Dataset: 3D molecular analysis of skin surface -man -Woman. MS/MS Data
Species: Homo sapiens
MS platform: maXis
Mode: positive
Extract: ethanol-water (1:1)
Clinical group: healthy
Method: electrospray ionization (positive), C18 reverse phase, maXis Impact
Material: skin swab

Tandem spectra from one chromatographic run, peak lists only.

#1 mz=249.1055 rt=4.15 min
107.0494=13
115.9578=12
135.0491=12
138.9654=8
146.0645=12
168.0639=10
169.0743=8
171.0833=9
179.0650=9
179.1049=11
181.0842=12
183.0231=8
188.0738=11
193.1135=8
205.9656=8
207.0840=11
207.2043=10
210.1081=9
217.1184=10
219.0142=10
222.8957=12
224.1038=10
226.1015=13
229.0862=10
240.1149=9
242.1052=11
247.1330=10
249.1090=100

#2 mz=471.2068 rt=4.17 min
92.0548=39
96.0951=31
126.0900=31
193.0993=35
208.0963=32
209.0794=30
213.1076=29
215.1200=40
219.0702=30
239.0121=37
267.1140=28
272.0879=30
279.1124=39
294.1533=39
296.0988=36
304.6881=46
317.3200=38
318.1573=34
319.0241=35
325.0998=27
341.1036=29
380.2182=30
381.1968=28
413.2744=35
425.9578=27
450.1794=30
469.2073=96
469.2812=100

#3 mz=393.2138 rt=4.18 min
107.0885=40
110.0332=35
146.8232=42
147.0910=40
149.0236=52
163.1514=37
168.0691=29
185.9291=24
191.0581=29
200.0786=30
211.1075=29
215.1580=27
230.0602=30
237.1081=25
237.1419=37
247.1420=44
257.7990=29
276.1344=28
306.1560=35
331.1784=38
339.1985=35
352.1944=27
357.2400=34
358.2413=31
359.2495=28
373.1722=27
374.1926=27
391.2056=100

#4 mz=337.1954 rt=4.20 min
95.0521=48
122.9407=21
133.1042=31
147.0814=21
149.0965=25
165.0842=15
207.1499=37
226.0507=45
233.0890=22
235.1630=31
247.0763=25
251.1538=23
257.0932=34
260.1564=26
273.0408=28
279.2022=13
280.1575=33
285.1534=35
295.1509=32
295.1954=20
317.2101=34
335.1565=27
335.1891=43
335.2187=47
337.1954=100

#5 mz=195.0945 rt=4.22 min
135.0586=57
135.0915=46
151.0471=63
151.1187=76
153.0867=61
154.9987=94
163.0828=61
173.0074=48
175.0607=100
192.7703=31
193.1175=83

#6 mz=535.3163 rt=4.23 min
126.0989=39
137.0715=40
151.0764=38
217.1625=40
221.1342=36
232.1298=41
249.1140=45
252.8061=36
276.1642=34
309.1828=43
315.7265=50
323.1147=39
348.6921=36
351.1755=35
353.1962=44
363.1819=36
438.2786=37
446.3574=38
461.1449=38
465.2519=37
473.2982=38
483.1653=49
508.1370=37
511.5210=39
515.2279=36
515.3002=38
519.2179=44
535.3200=100

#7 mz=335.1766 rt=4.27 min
95.0482=38
101.0026=15
114.1418=46
121.1465=44
123.0467=40
133.0881=65
133.1616=42
135.0479=86
147.1127=44
150.0556=38
185.1348=44
207.1012=33
209.0420=27
219.1644=40
237.0989=46
243.9949=42
251.1758=74
259.9284=44
263.0310=49
285.9470=54
292.1597=38
297.1649=31
315.1008=40
318.1750=43
319.0774=48
333.1606=100
333.2024=44
333.2679=39

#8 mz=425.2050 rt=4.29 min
109.0791=51
123.0490=45
143.1066=49
145.1016=54
193.1190=65
203.0966=66
234.1143=55
247.1296=49
275.1168=53
277.1210=52
277.2204=58
281.1680=57
289.1400=69
297.1617=48
308.1095=49
331.2148=57
332.1101=60
346.7179=54
353.1066=48
365.1856=55
378.2301=63
384.1990=63
405.2098=45
406.2522=55
422.9892=51
423.1599=49
423.2066=100
423.2681=65

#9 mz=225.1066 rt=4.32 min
76.9639=19
81.1004=14
101.9629=20
110.9851=39
113.9634=5
121.1048=11
125.0994=24
127.1156=28
177.0581=34
179.0568=22
189.1314=40
197.0715=27
200.8813=36
202.9828=10
207.0609=27
209.1599=24
216.0871=28
223.0946=15
223.1360=22
225.1100=100

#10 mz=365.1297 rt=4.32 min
174.7998=54
175.1447=61
177.0649=57
185.0019=51
195.1456=50
203.0707=50
204.0816=65
205.0837=62
223.0441=65
233.0766=80
251.1713=76
253.0686=50
279.0555=51
287.1630=51
289.1462=54
290.0879=53
292.1968=58
293.1400=68
293.2013=58
296.2458=50
301.7488=73
302.8735=62
307.1559=100
311.2332=57
316.0657=68
345.2031=54
347.1213=53
363.1854=51

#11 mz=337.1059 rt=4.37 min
137.0576=9
146.0718=12
181.0495=12
185.0483=4
187.1553=11
195.0320=13
203.1080=11
214.7729=11
219.0085=5
225.1092=10
239.1077=17
251.2107=11
252.1675=11
255.0296=10
258.1444=9
263.0086=5
275.2357=14
276.1115=9
277.1674=10
278.1989=17
291.1572=11
293.0213=13
315.1577=10
319.1950=10
321.1859=15
335.1790=52
335.2201=41
337.1056=100

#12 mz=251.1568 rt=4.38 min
96.0814=26
119.0852=42
134.1004=41
143.1065=34
151.1156=35
153.8535=30
155.1028=38
157.9314=33
161.1013=44
169.9762=34
180.0813=26
193.0772=24
204.0820=26
209.1227=42
210.1399=33
211.8659=25
211.9789=28
221.1964=38
227.9610=24
229.9909=30
232.0692=27
234.1447=26
236.8631=26
237.0868=23
239.1014=48
246.7511=40
249.1036=46
249.1441=100
